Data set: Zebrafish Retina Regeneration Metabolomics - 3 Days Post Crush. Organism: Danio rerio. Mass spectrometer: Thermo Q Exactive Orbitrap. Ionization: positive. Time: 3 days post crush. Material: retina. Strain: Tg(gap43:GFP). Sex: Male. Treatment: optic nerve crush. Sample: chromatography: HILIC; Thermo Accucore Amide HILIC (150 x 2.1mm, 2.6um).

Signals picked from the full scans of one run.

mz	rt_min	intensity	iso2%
203.103	5.04	4.9e5	-
257.074	5.04	4.6e5	-
225.134	5.04	4.1e5	-
103.956	5.04	2.1e5	-
328.062	5.04	2.0e5	-
207.097	5.04	1.8e5	-
133.099	5.04	1.6e5	-
313.121	5.04	1.4e5	-
248.160	5.04	1.4e5	-
240.109	5.05	1.0e6	-
559.162	5.05	5.4e5	-
262.091	5.05	3.5e5	-
191.129	5.05	2.2e5	-
216.054	5.05	2.0e5	-
346.222	5.05	1.7e5	-
176.066	5.05	1.5e5	-
126.066	5.05	1.4e5	-
258.108	5.05	1.4e5	-
114.055	5.05	1.4e5	-
144.982	5.07	1.4e6	-
295.122	5.07	8.5e5	-
172.144	5.07	7.5e5	-
116.071	5.07	7.3e5	-
385.183	5.07	4.5e5	-
174.058	5.07	3.9e5	-
134.081	5.07	3.3e5	-
216.171	5.07	2.5e5	-
200.085	5.07	2.1e5	-
249.127	5.07	1.8e5	-
170.970	5.07	1.3e5	-
150.112	5.09	2.4e6	-
230.125	5.09	2.1e6	-
299.146	5.09	1.7e6	-
210.062	5.09	6.3e5	-
298.052	5.09	5.7e5	-
285.083	5.09	4.3e5	-
153.041	5.09	4.1e5	-
125.986	5.09	4.0e5	-
194.067	5.09	3.8e5	-
135.003	5.09	2.2e5	-
121.966	5.09	2.1e5	-
161.128	5.09	2.0e5	-
338.040	5.09	1.9e5	-
255.085	5.09	1.7e5	-
198.062	5.09	1.7e5	-
167.081	5.11	1.6e6	-
137.118	5.11	1.3e6	-
131.118	5.11	8.3e5	-
146.980	5.11	6.8e5	-
88.076	5.11	4.7e5	-
277.067	5.11	1.9e5	-
231.134	5.11	1.5e5	-
228.145	5.12	1.7e6	-
215.093	5.12	5.1e5	-
307.065	5.12	4.5e5	-
184.144	5.12	2.8e5	-
210.143	5.12	2.4e5	-
273.171	5.12	2.3e5	-
155.118	5.12	2.2e5	-
222.074	5.14	3.3e5	-
240.085	5.14	2.1e5	-
188.128	5.14	1.9e5	-
183.079	5.14	1.5e5	-
118.061	5.14	1.4e5	-
74.087	5.16	2.7e6	-
391.203	5.16	1.2e6	-
279.127	5.16	1.0e6	-
167.068	5.16	6.2e5	-
313.183	5.16	6.1e5	-
359.189	5.16	5.8e5	-
331.194	5.16	5.4e5	-
181.139	5.16	5.4e5	-
281.149	5.16	4.6e5	-
216.099	5.16	4.5e5	-
306.112	5.16	3.8e5	-
158.063	5.16	3.7e5	-
345.144	5.16	3.6e5	-
262.166	5.16	2.9e5	-
180.102	5.16	2.9e5	-
494.262	5.16	2.5e5	-
180.052	5.16	2.4e5	-
472.280	5.16	2.4e5	-
313.029	5.16	2.1e5	-
328.093	5.16	2.1e5	-
291.047	5.16	2.1e5	-
133.061	5.16	1.9e5	-
110.072	5.16	1.7e5	-
69.071	5.16	1.4e5	-
333.152	5.16	1.4e5	-
169.122	5.16	1.4e5	-
79.022	5.18	1.6e6	-
450.298	5.18	1.5e6	-
212.078	5.18	6.7e5	-
121.096	5.18	4.4e5	-
276.134	5.18	4.2e5	-
160.104	5.18	3.9e5	-
275.088	5.18	3.4e5	-
323.146	5.18	3.3e5	-
179.148	5.18	2.8e5	-
353.138	5.18	2.5e5	-
306.144	5.18	1.9e5	-
146.118	5.18	1.6e5	-
73.047	5.18	1.6e5	-
354.221	5.18	1.4e5	-
411.160	5.18	1.4e5	-
178.035	5.18	1.3e5	-
202.034	5.18	1.3e5	-
136.115	5.19	9.8e5	-
465.263	5.19	7.8e5	-
354.210	5.19	4.2e5	-
487.245	5.19	3.3e5	-
331.156	5.19	2.8e5	-
123.092	5.19	2.4e5	-
120.112	5.19	2.1e5	-
81.018	5.19	2.0e5	-
449.295	5.19	1.9e5	-
351.138	5.19	1.9e5	-
167.154	5.19	1.8e5	-
291.216	5.19	1.5e5	-
147.113	5.19	1.4e5	-
76.095	5.19	1.3e5	-
321.178	5.21	2.1e6	-
334.176	5.21	1.1e6	-
138.116	5.21	7.9e5	-
138.129	5.21	6.8e5	-
273.073	5.21	3.5e5	-
77.039	5.21	2.9e5	-
144.066	5.21	2.7e5	-
329.156	5.21	2.3e5	-
222.020	5.21	2.2e5	-
134.106	5.21	1.8e5	-
602.377	5.21	1.7e5	-
206.046	5.23	2.7e6	-
122.071	5.23	2.7e6	-
91.115	5.23	1.1e6	-
228.028	5.23	9.0e5	-
138.127	5.23	8.9e5	-
359.125	5.23	3.3e5	-
166.053	5.23	3.1e5	-
316.115	5.23	2.7e5	-
118.068	5.23	2.6e5	-
341.182	5.23	2.5e5	-
89.098	5.23	1.8e5	-
137.215	5.23	1.7e5	-
501.239	5.23	1.3e5	-
80.948	5.23	1.3e5	-
333.161	5.24	2.9e6	-
204.087	5.24	2.5e6	-
186.112	5.24	1.7e6	-
222.097	5.24	1.3e6	-
156.077	5.24	1.3e6	-
186.076	5.24	8.6e5	-
138.143	5.24	5.5e5	-
142.948	5.24	3.2e5	-
128.071	5.24	3.1e5	-
175.119	5.24	2.7e5	-
168.065	5.24	2.5e5	-
126.055	5.24	2.5e5	-
120.081	5.24	2.5e5	-
91.116	5.24	2.4e5	-
138.137	5.24	2.4e5	-
91.125	5.24	1.6e5	-
386.106	5.24	1.4e5	-
113.060	5.24	1.3e5	-
182.086	5.26	2.2e6	-
249.127	5.26	8.4e5	-
229.155	5.26	7.4e5	-
237.123	5.26	7.3e5	-
138.055	5.26	6.0e5	-
130.086	5.26	3.9e5	-
413.067	5.26	3.5e5	-
174.039	5.26	3.0e5	-
251.185	5.26	2.7e5	-
219.025	5.26	2.7e5	-
176.103	5.26	1.5e5	-
81.044	5.26	1.4e5	-
106.087	5.28	1.7e6	-
325.133	5.28	1.7e6	-
196.046	5.28	1.4e6	-
177.113	5.28	9.4e5	-
209.102	5.28	8.3e5	-
204.069	5.28	7.8e5	-
240.010	5.28	4.8e5	-
206.067	5.28	1.9e5	-
192.049	5.28	1.6e5	-
234.002	5.30	2.7e6	-
81.045	5.30	1.3e6	-
159.113	5.30	9.7e5	-
789.510	5.30	2.6e5	-
80.037	5.30	2.5e5	-
223.173	5.30	2.0e5	-
145.047	5.31	1.2e6	31
163.098	5.31	1.0e6	-
260.053	5.31	7.7e5	-
323.225	5.31	7.5e5	-
198.060	5.31	7.0e5	-
112.896	5.31	6.6e5	-
140.082	5.31	5.5e5	-
80.050	5.31	5.2e5	-
126.037	5.31	4.4e5	-
87.722	5.31	2.8e5	-
250.088	5.31	2.6e5	-
288.289	5.31	2.3e5	-
193.143	5.31	2.1e5	-
87.725	5.31	2.1e5	-
87.721	5.31	1.9e5	-
112.022	5.31	1.9e5	-
247.227	5.31	1.6e5	-
87.720	5.31	1.5e5	-
206.147	5.31	1.4e5	-
214.034	5.33	1.2e6	-
81.045	5.33	1.1e6	-
267.127	5.33	3.4e5	-
169.122	5.33	1.3e5	-
259.166	5.35	7.1e5	-
274.873	5.35	3.1e5	-
168.949	5.35	3.0e5	-
336.871	5.35	3.0e5	-
225.970	5.35	2.9e5	-
502.796	5.35	2.8e5	-
250.912	5.35	2.8e5	-
104.053	5.35	2.5e5	-
235.169	5.35	2.1e5	-
418.834	5.35	1.8e5	-
150.058	5.37	1.9e6	4
155.075	5.37	4.3e5	-
256.095	5.37	2.4e5	-
546.727	5.37	1.9e5	-
588.755	5.37	1.7e5	-
542.731	5.38	1.7e6	-
544.729	5.38	9.0e5	-
133.032	5.38	4.4e5	-
794.615	5.38	3.4e5	81
84.912	5.38	3.2e5	-
628.690	5.38	2.8e5	-
712.652	5.38	2.6e5	-
138.091	5.40	2.0e6	-
458.770	5.40	1.3e6	-
626.692	5.40	4.3e5	-
962.537	5.40	1.9e5	95
248.150	5.40	1.9e5	-
351.099	5.40	1.7e5	-
313.214	5.40	1.6e5	-
320.075	5.40	1.6e5	-
429.240	5.40	1.6e5	-
282.120	5.40	1.3e5	-
292.845	5.42	1.8e6	14
255.063	5.42	1.0e6	7
209.170	5.42	8.0e5	-
243.099	5.42	5.3e5	-
123.928	5.42	2.6e5	-
299.198	5.42	1.9e5	-
126.921	5.42	1.7e5	-
122.927	5.42	1.7e5	-
138.102	5.44	1.2e6	-
374.808	5.44	4.8e5	-
173.057	5.44	3.5e5	-
158.118	5.44	3.2e5	-
878.576	5.44	3.0e5	87
122.922	5.44	2.0e5	-
179.093	5.44	1.6e5	-
543.734	5.44	1.3e5	-
460.768	5.45	5.7e5	19
710.654	5.45	3.7e5	-
152.022	5.45	1.7e5	-
115.087	5.47	1.1e6	-
153.042	5.47	4.4e5	-
152.118	5.47	3.3e5	-
376.806	5.47	1.8e5	-
109.076	5.49	1.4e6	-
160.108	5.49	2.8e5	-
160.097	5.49	1.3e5	-
139.100	5.51	5.5e5	-
293.053	5.52	1.6e6	9
182.081	5.52	1.3e6	-
134.081	5.52	5.4e5	43
165.055	5.52	3.6e5	-
181.145	5.52	1.8e5	-
281.106	5.54	1.6e6	-
274.131	5.54	8.6e5	-
171.005	5.54	5.9e5	-
161.011	5.54	4.8e5	-
133.050	5.54	4.2e5	-
256.094	5.54	3.1e5	-
318.191	5.54	2.3e5	-
124.052	5.54	1.9e5	-
425.915	5.54	1.8e5	-
257.993	5.56	6.1e5	13
526.757	5.56	2.1e5	-
140.038	5.56	2.0e5	-
442.796	5.56	1.8e5	-
144.102	5.58	1.4e6	-
204.134	5.58	7.7e5	-
274.873	5.58	7.4e5	-
115.123	5.58	4.6e5	-
211.155	5.58	3.9e5	-
188.139	5.58	3.6e5	-
214.130	5.58	2.8e5	-
276.871	5.58	1.5e5	-
358.834	5.58	1.4e5	-
166.120	5.58	1.4e5	-
276.180	5.59	9.6e5	-
318.899	5.59	2.9e5	-
190.912	5.59	2.4e5	-
206.113	5.59	1.6e5	-
132.905	5.59	1.3e5	-
86.061	5.61	3.3e5	-
112.896	5.61	3.3e5	-
103.087	5.61	3.0e5	-
258.899	5.61	2.1e5	-
152.071	5.61	2.0e5	-
237.988	5.61	1.5e5	-
132.102	5.63	1.5e6	-
162.076	5.63	7.7e5	-
130.086	5.63	4.5e5	-
295.122	5.63	4.1e5	-
183.124	5.63	3.3e5	-
198.124	5.63	2.6e5	-
231.145	5.63	2.3e5	-
302.925	5.63	2.2e5	-
222.014	5.63	1.7e5	-
157.097	5.63	1.4e5	-
150.977	5.65	9.8e5	-
249.037	5.65	3.1e5	-
106.087	5.65	3.0e5	-
286.951	5.65	2.8e5	-
258.156	5.65	2.3e5	-
182.058	5.65	2.3e5	-
145.105	5.66	1.6e6	-
287.136	5.66	9.0e5	-
156.077	5.66	2.2e5	-
181.139	5.66	1.6e5	-
307.083	5.68	2.3e6	-
90.977	5.68	1.1e6	-
233.063	5.68	8.2e5	-
244.079	5.68	8.0e5	-
185.960	5.68	7.9e5	-
163.061	5.68	6.3e5	-
285.101	5.68	3.9e5	-
332.956	5.68	2.5e5	-
116.017	5.68	1.8e5	-
160.108	5.68	1.8e5	-
242.925	5.68	1.4e5	-
79.022	5.70	1.6e6	-
270.977	5.70	9.4e5	-
166.084	5.70	7.0e5	-
349.987	5.70	6.6e5	-
244.111	5.70	6.3e5	-
173.081	5.70	3.3e5	-
74.097	5.72	1.1e6	-
176.139	5.72	4.0e5	-
151.109	5.72	3.1e5	-
141.139	5.72	2.1e5	-
73.089	5.72	1.6e5	-
263.171	5.73	2.0e6	-
325.134	5.73	1.0e6	-
423.039	5.73	7.7e5	-
434.061	5.73	6.1e5	-
404.143	5.73	6.1e5	-
344.030	5.73	5.5e5	-
502.048	5.73	4.1e5	-
736.929	5.73	2.1e5	-
287.065	5.75	3.0e6	-
355.052	5.75	1.8e6	-
108.012	5.75	1.4e6	-
208.056	5.75	1.4e6	-
72.081	5.75	8.7e5	-
639.458	5.75	5.3e5	-
633.947	5.75	4.7e5	-
276.043	5.75	4.0e5	-
560.449	5.75	3.4e5	-
571.470	5.75	3.1e5	-
707.445	5.75	3.1e5	-
87.720	5.75	2.7e5	-
96.079	5.75	2.0e5	-
87.717	5.75	1.9e5	-
87.721	5.75	1.8e5	-
162.050	5.77	2.6e6	-
135.003	5.77	1.7e6	-
386.965	5.77	1.3e6	-
656.919	5.77	1.2e6	-
126.019	5.77	9.0e5	-
803.916	5.77	8.9e5	-
814.938	5.77	7.6e5	-
298.025	5.77	7.2e5	-
645.897	5.77	5.7e5	-
673.452	5.77	5.0e5	-
174.014	5.77	4.6e5	-
143.048	5.77	4.4e5	-
860.881	5.77	4.0e5	-
792.894	5.77	4.0e5	-
170.983	5.77	3.9e5	-
211.012	5.77	3.8e5	-
594.442	5.77	3.7e5	-
950.911	5.77	3.5e5	-
701.934	5.77	3.1e5	-
628.436	5.77	3.1e5	-
781.872	5.77	3.0e5	-
281.999	5.77	3.0e5	-
622.925	5.77	2.8e5	-
